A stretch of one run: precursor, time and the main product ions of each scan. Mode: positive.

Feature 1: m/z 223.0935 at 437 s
172.9394:100 84.9581:95 223.0946:57 205.0846:56 152.0440:50 129.0191:37 173.9026:37 155.9015:29 204.8961:27 164.9410:23 177.9501:22 158.9770:22 144.9259:21 128.9380:19 173.9185:17 130.8833:17 178.1218:17 186.9662:17 178.9042:15 169.9254:12 201.0376:11 98.9833:11

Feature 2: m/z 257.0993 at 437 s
257.0996:100 220.8757:21 81.0015:19 194.8720:14 188.9407:14 173.0086:13 129.0364:13 150.9503:13 195.1052:13 238.8950:12 211.0651:12 84.9595:11 142.9352:10 206.9382:9 172.0071:8 193.0138:8 178.9780:7 220.9883:7 192.9543:7 196.9300:7 207.9479:7 240.9085:6

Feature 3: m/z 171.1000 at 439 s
122.9692:100 152.9757:80 74.9315:70 121.0029:68 171.0996:57 84.9569:32 78.9215:31 83.0836:29 106.9579:20 143.9192:18 104.9550:16 113.0561:12 138.9445:11 83.9970:8 135.0184:7 121.9515:7 110.9776:6 68.9807:5 139.0113:5 93.0652:3

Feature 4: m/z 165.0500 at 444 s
132.9579:100 165.0518:37 133.0343:25 132.9013:13 88.9686:12 132.8877:12 146.9355:8 101.0082:7 147.0413:6 98.9816:6 56.9422:4 84.9607:4 149.0156:4 147.0751:3 137.0196:3 55.9347:3 146.9550:3 117.0300:2 133.0014:2

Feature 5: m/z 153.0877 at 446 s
88.9520:100 105.0100:55 121.0045:52 90.9955:46 93.0329:26 120.9535:25 107.0271:23 148.9560:20 93.0137:18 82.9598:14 102.9962:12 60.0703:12 84.9608:10 125.0251:10 135.0799:10 87.9608:9 135.0176:9 59.0480:9 122.9664:9 116.9275:9 106.9522:9 104.9568:9

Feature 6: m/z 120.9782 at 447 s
88.9522:100 102.9702:52 120.9766:30 103.0056:29 93.0119:26 84.9595:23 111.9799:8 92.9830:6 60.9749:6 92.8966:5 90.9919:5 92.9314:4 103.0348:4 61.0381:3 89.9521:2

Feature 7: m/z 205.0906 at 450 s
183.0775:100 161.0647:100 205.0878:89 154.9741:70 189.0418:56 145.0159:50 124.9635:37 139.0516:35 140.9578:34 84.9572:29 172.9821:22 56.9636:20 100.9891:19 124.9910:15 64.0050:14 102.9704:14 140.1429:12 158.9900:11 172.8466:11 82.9789:10 155.9723:10 130.8835:9

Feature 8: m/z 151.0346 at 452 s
103.0147:100 133.0220:48 119.0079:43 88.9986:38 60.9861:38 75.0019:35 86.9607:35 118.9211:34 84.9592:28 102.9715:20 114.9568:16 136.9301:15 106.9665:13 88.9132:11 114.9888:11 90.9765:8 132.9744:8 82.9595:8 58.0618:7 104.0147:7 134.9375:6 100.9547:6

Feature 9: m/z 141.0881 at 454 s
76.9278:100 109.0222:45 79.0137:43 76.9987:31 94.9625:31 59.0067:26 55.0527:23 84.9563:20 122.9457:16 122.9150:13 81.0653:9 97.0862:9 58.9499:8 106.9586:8 134.9384:5 96.0157:5 63.9419:5 68.9345:5 78.9831:4 95.0333:4 80.9493:4 67.0519:4

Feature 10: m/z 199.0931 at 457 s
166.9575:100 120.9527:86 135.0189:62 148.9503:35 136.9830:32 160.0032:29 84.9574:27 199.0959:27 151.0022:23 167.1044:19 122.9674:19 74.9311:17 82.9971:15 138.9654:14 180.8918:13 137.0571:12 76.9947:12 180.9772:12 151.0111:10 118.9204:10 138.9117:10 109.0093:9

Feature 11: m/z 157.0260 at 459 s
157.0257:100 125.0025:19 126.9415:10 124.9223:9 111.0251:9 138.9823:6 106.9576:5 124.9744:4 90.9751:4 139.0719:3 97.0631:2 92.9464:2 126.9813:1

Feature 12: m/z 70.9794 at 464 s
71.0491:100 70.9805:17 71.0804:2 71.2092:1 70.9418:1 71.1037:1

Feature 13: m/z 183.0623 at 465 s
136.9300:100 133.0246:67 118.9218:47 103.0145:44 114.9633:33 150.9470:25 119.0071:22 137.0947:21 90.9737:21 84.9575:19 100.9535:19 126.9639:17 123.0805:17 165.0914:16 132.8879:15 80.9902:15 68.9838:14 150.9128:14 170.9218:13 116.9926:13 130.9551:12 165.0045:12

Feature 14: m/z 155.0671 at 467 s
95.0075:100 118.9198:20 90.9014:20 123.0022:19 92.9927:18 64.9967:11 122.9275:10 58.9513:9 62.9818:9 76.9986:8 140.9648:7 136.9266:6 106.9511:5 86.9504:4 90.9586:4 152.9024:4 67.0536:4 109.0975:4 119.0091:3 128.9614:3 123.1109:3 104.9977:2

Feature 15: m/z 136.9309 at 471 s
136.9300:100 119.0071:14 104.9319:13 88.9989:8 75.0028:5 86.9609:4 120.9978:4 118.9191:3 118.9913:3 104.9627:1 90.9486:1 104.9843:1 107.0085:1 89.0300:1

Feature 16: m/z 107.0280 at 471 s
107.0275:100 74.9300:16 77.0181:8 62.9805:5 59.0062:4 68.9806:4 84.9605:3 97.9555:2 105.0120:1

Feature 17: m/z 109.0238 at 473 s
109.0246:100 79.0132:21 76.9282:21 101.0054:15 92.9838:14 90.9767:13 95.0116:12 74.9281:3 77.0416:3 90.9983:2 56.9653:1 76.9540:1 95.0401:1

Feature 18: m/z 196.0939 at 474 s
101.9401:100 161.9132:96 149.0120:70 150.9173:50 84.9597:49 151.9971:45 131.9479:44 143.9617:38 106.9653:18 113.9405:17 101.9621:7 149.0571:7 101.9928:2

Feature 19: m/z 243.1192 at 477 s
243.1190:100 210.9032:15 225.0294:15 210.9423:12 206.9577:11 211.0786:10 199.0651:6 215.8794:6 214.9998:6 233.9524:5 206.8993:5 210.9821:4 113.0530:4 155.0561:2 204.9041:1 211.1139:1 225.0974:1

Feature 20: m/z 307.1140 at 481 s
307.1129:100 228.8852:10 270.8562:10 157.8965:8 260.9222:6 206.9784:5 270.9113:4 256.9554:4 55.0152:4 192.9707:4 214.9128:4 198.8852:3 210.8312:3 256.8596:2 176.9898:2 113.1377:2 201.0868:2 139.9021:1 276.8415:1 302.7435:1

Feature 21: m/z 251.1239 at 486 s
193.0822:100 251.1265:82 200.9658:35 131.0053:31 215.1437:26 114.9527:23 173.0729:23 61.0376:22 191.0225:19 98.9867:19 198.9739:19 123.0400:17 96.9954:16 219.9329:16 216.0099:16 215.9336:16 204.9816:15 233.1138:14 170.0736:14 205.8999:13 125.0217:13 233.0114:11

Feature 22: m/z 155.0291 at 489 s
123.0036:100 155.0296:47 122.9289:34 84.9573:11 136.9305:9 137.0047:8 137.0190:8 90.9789:6 95.0075:6 90.9015:5 124.9654:4 136.9790:4 145.9933:4 131.9750:4 127.0352:3 83.0451:3 118.9162:2

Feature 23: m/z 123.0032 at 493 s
58.9529:100 90.9793:59 76.9969:53 90.9015:29 92.9942:24 75.0026:18 95.0055:16 60.9849:14 80.9535:11 104.9563:9 62.9828:9 64.9970:7 59.9538:6 116.9316:6 74.9289:4 51.9404:4 66.9808:3 56.9905:3 95.0842:3 99.0937:3 105.0048:3

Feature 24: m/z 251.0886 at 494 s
251.0863:100 170.9261:33 154.9571:30 154.9402:27 138.9823:25 193.0795:23 146.9344:20 222.9038:20 232.8541:19 84.9570:18 186.9411:17 130.9920:16 160.0160:15 194.8564:14 84.0783:12 214.9391:11 182.9095:11 184.9190:11 130.9705:9 193.7700:8 204.8958:8 191.0547:7

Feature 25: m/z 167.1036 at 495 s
167.1038:100 134.9577:18 116.9836:13 149.0122:12 109.0648:7 106.9610:4 134.8847:4 135.0180:4 132.9549:3 120.9794:3 148.9554:3 103.0072:3 88.9546:3 138.9544:2 135.0337:2 147.0443:1 148.9722:1

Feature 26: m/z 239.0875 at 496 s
239.0866:100 206.9531:23 188.9114:22 221.0034:22 150.0998:21 206.8890:18 174.9314:17 202.9144:11 207.0995:11 127.0384:7 84.9601:7 220.9568:7 201.1698:5 206.9040:4 160.9405:4 188.9844:2

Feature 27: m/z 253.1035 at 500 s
253.1046:100 234.9510:11 165.0855:7 220.9356:6 220.8609:5 220.9659:4 202.9553:4 83.0082:4 196.9416:2 176.8743:2 188.9659:2 209.0444:2 220.8883:1 99.0799:1 235.0596:1 205.9849:1 248.1188:1 220.0477:1 235.1649:1 225.7391:1

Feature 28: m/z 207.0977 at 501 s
84.9594:100 207.0963:72 96.9345:61 68.9808:43 71.9571:38 56.9629:34 126.9570:32 70.9782:31 128.9148:25 174.9808:24 132.8840:22 144.9406:16 113.9895:14 164.1059:13 114.9067:13 152.9035:12 159.0448:12 158.9601:12 78.0051:11 134.9660:11 89.0598:6 187.0546:6

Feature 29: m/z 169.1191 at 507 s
84.9578:100 138.9805:94 104.9921:61 119.0051:60 88.9964:55 136.9295:38 121.0131:24 137.0169:17 118.9159:12 120.0708:9 84.9851:4

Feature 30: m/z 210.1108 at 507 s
175.8968:100 165.0968:68 146.9535:47 191.9395:37 191.9694:36 84.9594:31 123.0402:31 161.9396:31 192.0978:30 96.0286:29 168.9034:29 109.1003:28 166.9376:27 163.1083:20 149.9246:19 174.8757:15 178.8853:13 114.9701:5 109.1217:4 146.9939:4 165.1552:4 165.1326:4

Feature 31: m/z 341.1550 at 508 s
341.1553:100 197.0773:50 305.1288:19 253.1383:15 235.1303:10 281.1289:10 137.0559:10 290.8883:9 323.1715:9 276.8586:8 189.0409:8 238.0962:8 122.0930:7 319.1948:7 279.1477:7 233.0723:6 193.0832:6 264.9259:5 286.8630:5 258.8400:5 253.1042:5 323.1444:5

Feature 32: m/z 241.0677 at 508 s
204.9250:100 208.9108:78 208.9520:72 159.0117:50 192.0846:43 190.9387:40 223.0963:36 192.9660:33 194.9163:31 191.0454:30 204.9531:16 179.1038:14 201.0671:13

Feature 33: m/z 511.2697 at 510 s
511.2695:100 479.2481:15 325.0796:4 475.8971:4 349.8955:3 467.2327:3 307.9641:3 142.0564:2 479.0331:2 200.0978:2 162.9125:2 404.0358:2 310.1976:2 480.2535:1 453.1745:1 375.2003:1 480.2096:1 492.8759:1 390.1830:1 226.1413:1 442.7990:1 446.1036:1

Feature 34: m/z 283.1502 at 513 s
283.1498:100 169.0508:53 139.0732:45 195.1340:45 111.0039:39 192.8736:30 167.0673:29 186.9297:29 200.8034:28 51.9374:27 232.9496:26 222.0016:25 81.0314:24 200.9265:23 177.0202:23 209.0662:21 206.9555:21 158.9968:19 237.1377:19 186.8268:19 190.9792:19 204.9740:16

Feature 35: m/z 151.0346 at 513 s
103.0136:100 86.9641:31 88.9980:28 133.0224:21 84.9599:16 121.0105:13 119.0065:12 118.9833:10 101.0066:10 73.0013:9 93.0148:8 132.9515:7 55.0506:6 95.0139:6 68.9781:5 74.9286:4 118.9187:3 60.9850:3 77.0151:3

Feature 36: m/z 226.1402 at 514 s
194.1140:100 84.9579:24 194.9584:22 109.0980:21 190.9263:18 138.0877:18 226.1401:13 184.8330:13 182.9768:10 190.9608:10 80.9464:9 98.9709:7 198.9097:6 166.9601:6 194.8723:5 123.1261:3 195.1927:2

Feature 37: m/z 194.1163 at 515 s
176.1414:100 134.0975:89 135.0443:78 194.1129:66 133.0901:63 176.8994:51 176.0347:49 84.9590:47 110.0278:31 147.9892:27 175.9760:26 146.9471:25 86.9632:22 157.9597:21 148.9555:21 171.9716:18 162.0159:18 144.0055:16 149.0955:12 60.9540:12 101.9445:12 142.9478:10

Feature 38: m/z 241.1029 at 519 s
241.1012:100 137.0574:54 159.0639:49 170.9152:31 55.0030:31 190.9672:30 81.0696:29 208.0972:27 56.9658:23 172.9324:18 190.9432:17 208.9081:14 84.0784:11 170.9396:5 172.9474:4 56.9815:4 208.1268:3 137.1054:2 191.0298:1

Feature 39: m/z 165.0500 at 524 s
132.9581:100 165.0509:16 133.0331:15 88.9671:9 147.0423:8 132.9000:6 101.0079:6 147.0041:6 55.0186:5 84.9594:5 146.9581:5 146.9680:4 133.0214:4 55.9327:3 97.9912:3 118.9906:3 95.0445:3 144.9388:2

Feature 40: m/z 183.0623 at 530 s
136.9290:100 133.0233:85 136.9890:61 103.0138:52 117.0294:51 150.9138:44 84.9569:34 156.9119:34 108.9596:33 152.9150:31 147.0372:27 145.0038:25 68.9799:24 150.9823:23 95.0064:21 118.9506:21 107.0844:20 135.0252:18 108.9841:17 165.0111:15 151.0201:14 132.8926:14

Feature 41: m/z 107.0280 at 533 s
107.0277:100 74.9311:20 77.0158:8 97.9586:7 97.9727:6 88.9522:5 89.0142:5 59.0076:2 74.9994:1 97.9965:1

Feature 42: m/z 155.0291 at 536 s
123.0029:100 155.0299:47 122.9291:31 83.0857:3 137.0094:2

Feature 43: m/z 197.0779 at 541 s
146.9589:100 164.9381:60 84.9596:60 178.9277:50 74.9292:48 184.9792:42 94.9829:41 125.0208:40 98.9839:39 178.9559:35 133.0197:31 159.9543:30 150.9420:30 179.9111:26 146.9316:26 140.9080:26 149.0143:24 175.1176:21 134.9685:21 100.9497:21 150.9723:20 147.0004:20

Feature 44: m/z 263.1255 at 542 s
263.1248:100 84.9608:26 173.8649:16 158.1140:15 98.9735:15 223.0667:12 173.0417:12 244.9411:12 212.9446:11 195.0380:11 199.9399:10 180.9191:10 56.9627:9 194.8542:9 115.0537:8 131.0645:7 70.0747:6 203.0580:6 96.9913:6 124.9423:6 187.0305:6 156.8885:6

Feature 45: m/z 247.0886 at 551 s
173.0468:100 84.9598:85 247.0878:65 182.9638:46 129.0210:36 140.9166:27 210.9022:25 136.9304:24 165.9828:21 208.9176:20 175.0266:19 214.9132:19 197.0115:17 183.9378:16 210.8822:15 83.0193:15 215.0459:14 124.9906:14 101.0066:13 196.9792:12 162.9789:10 201.0016:9

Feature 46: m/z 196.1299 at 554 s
196.1296:100 178.8810:5 186.9633:3 163.9891:3 179.9513:3 161.0947:2 164.9396:1 165.0502:1 178.0867:1

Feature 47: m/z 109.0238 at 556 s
109.0238:100 79.0142:38 76.9273:14 106.9832:13 107.0058:9 89.0194:7 86.9514:7 88.9673:5 84.9587:5 59.0069:4 99.9639:3 76.9937:2

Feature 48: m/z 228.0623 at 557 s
110.0573:100 210.0076:75 184.1725:62 112.0488:60 196.0837:60 113.0294:60 191.9917:40 160.9739:37 209.9628:35 163.9605:34 195.9386:32 147.8504:25 150.9080:24 154.8952:20 219.9033:11 115.1453:11 113.0517:4

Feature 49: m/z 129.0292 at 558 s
129.0289:100 97.0021:21 84.9601:10 100.9310:9 109.0243:6 85.0110:3 111.0422:3 96.9403:3 56.9396:3 101.0092:1

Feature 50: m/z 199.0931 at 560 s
166.9595:100 84.9597:73 150.9648:57 135.0200:48 120.9524:48 154.9218:44 138.9650:44 113.0597:39 152.9022:36 143.0798:34 150.9990:33 158.9073:30 88.9530:28 105.0301:28 137.0346:27 68.9786:26 112.9873:25 166.9963:22 120.9853:18 100.9704:16 154.9600:15 174.9345:14

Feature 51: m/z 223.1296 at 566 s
191.1022:100 142.9234:85 127.0087:76 166.9385:64 152.9140:62 186.9700:58 144.9369:54 204.8901:54 173.0274:47 74.9291:45 158.9186:36 146.9300:24 146.9609:22 117.0662:14 190.9730:14 177.0273:11 146.0978:10 223.1257:10 142.9606:5 166.9868:3

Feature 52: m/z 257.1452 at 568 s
110.0551:100 222.9026:82 84.9584:74 179.0554:73 180.9221:69 168.1081:58 122.9995:56 179.1074:41 160.9892:40 215.9302:38 175.9159:33 213.1084:32 131.9461:31 192.9562:29 206.9380:28 211.0836:27 150.9940:27 115.0749:26 82.9469:25 178.9085:23 192.9919:19 167.0484:18

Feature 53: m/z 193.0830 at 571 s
161.0194:100 131.0111:95 84.9588:90 98.9772:54 160.9911:53 70.9813:52 129.0016:48 128.9810:40 142.9944:31 136.9272:31 75.0012:31 118.0080:29 82.9770:28 56.9615:28 174.9963:27 147.0051:27 156.9617:21 165.9426:20 114.9596:18 85.0201:12 174.9744:11 88.9646:9

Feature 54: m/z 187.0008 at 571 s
186.9996:100 154.9752:38 168.9588:28 155.0017:23 170.9429:17 136.9298:14 184.9527:11 168.9888:10 88.9751:9 155.0302:7 170.9168:6 142.9852:5 169.1764:2 155.9410:1 170.9893:1

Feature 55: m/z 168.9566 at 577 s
168.9544:100 136.9305:99 151.0337:60 137.0198:39 136.9577:32 127.9213:12 151.1152:9 150.9093:8 109.0963:8 150.9266:7 122.9500:7 152.0296:6 144.0002:4 123.0012:4 103.0107:4 88.9644:4 137.1456:4 151.1760:2

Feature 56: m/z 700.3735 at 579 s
700.3740:100 680.2883:5 696.0588:5 695.6369:5 698.6205:3 137.0561:3 95.0473:2 688.5828:2 677.9433:1 696.3478:1 635.8770:1 650.6241:1 688.6134:1 322.0404:1 696.1577:1 689.1066:1 696.9740:1

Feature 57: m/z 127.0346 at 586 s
127.0343:100 109.0223:23 95.0072:19 94.9937:8 58.9668:5 117.9310:4 81.0680:4 94.0260:3 85.9614:1 110.9444:1 109.1001:1 109.9437:1 108.9549:1 79.0101:1 92.0023:1 109.0601:1

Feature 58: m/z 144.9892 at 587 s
84.9586:100 144.9878:85 126.9657:8 127.0028:7 81.9605:6 136.9382:5 119.9919:5 122.9314:5 85.1113:3

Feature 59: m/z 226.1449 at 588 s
226.1444:100 184.8909:10 194.9332:9 184.0971:8 211.1250:7 211.0267:7 175.9897:6 194.9594:6 181.1266:3 193.9326:2 192.9366:1 149.9120:1 181.8348:1 184.9266:1 176.9209:1 204.9560:1 184.9550:1 181.1515:1

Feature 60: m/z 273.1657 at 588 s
273.1653:100 145.0062:17 191.8965:16 157.0687:10 195.0615:9 226.8971:9 88.9485:8 98.9818:7 129.1015:6 230.1630:6 194.8632:6 210.9342:6 222.9446:5 209.0789:5 254.9611:5 222.9800:5 210.1031:4 227.0334:4 195.0817:4 210.9028:4 165.9828:4 187.8938:4

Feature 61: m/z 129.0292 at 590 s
129.0294:100 97.0036:30 100.9319:21 84.9606:16 68.9820:8 85.0106:4 109.0256:3 119.9635:2 101.0695:1 97.0563:1 84.9859:1

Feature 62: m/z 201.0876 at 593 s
136.9290:100 183.0068:34 113.0262:31 82.9793:25 107.0824:23 118.9174:17 83.0188:15 111.0090:15 74.9310:13 112.9191:9 154.9995:9 167.0051:8 168.8647:7 82.9939:6 129.0835:6 157.0566:5 97.0322:3 136.9705:3 118.9386:3

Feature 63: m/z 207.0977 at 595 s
107.0059:100 98.9432:61 57.0698:54 185.8858:44 124.9517:40 56.9629:32 84.9593:24 95.0334:24 156.9838:22 156.9543:20 139.0312:13 159.9977:11 73.0631:11 107.0317:9 125.0001:5 142.9874:5

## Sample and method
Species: Mus musculus
MS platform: 6545 Q-TOF LC/MS
Sample: material: bronchoalveolar lavage fluid; latitude and longitude as deposited: 40.00 N, 83.02 W; treatment: ARDS, LPS; extract: chloroform-methanol-water (1:3:1); health: ARDS
Data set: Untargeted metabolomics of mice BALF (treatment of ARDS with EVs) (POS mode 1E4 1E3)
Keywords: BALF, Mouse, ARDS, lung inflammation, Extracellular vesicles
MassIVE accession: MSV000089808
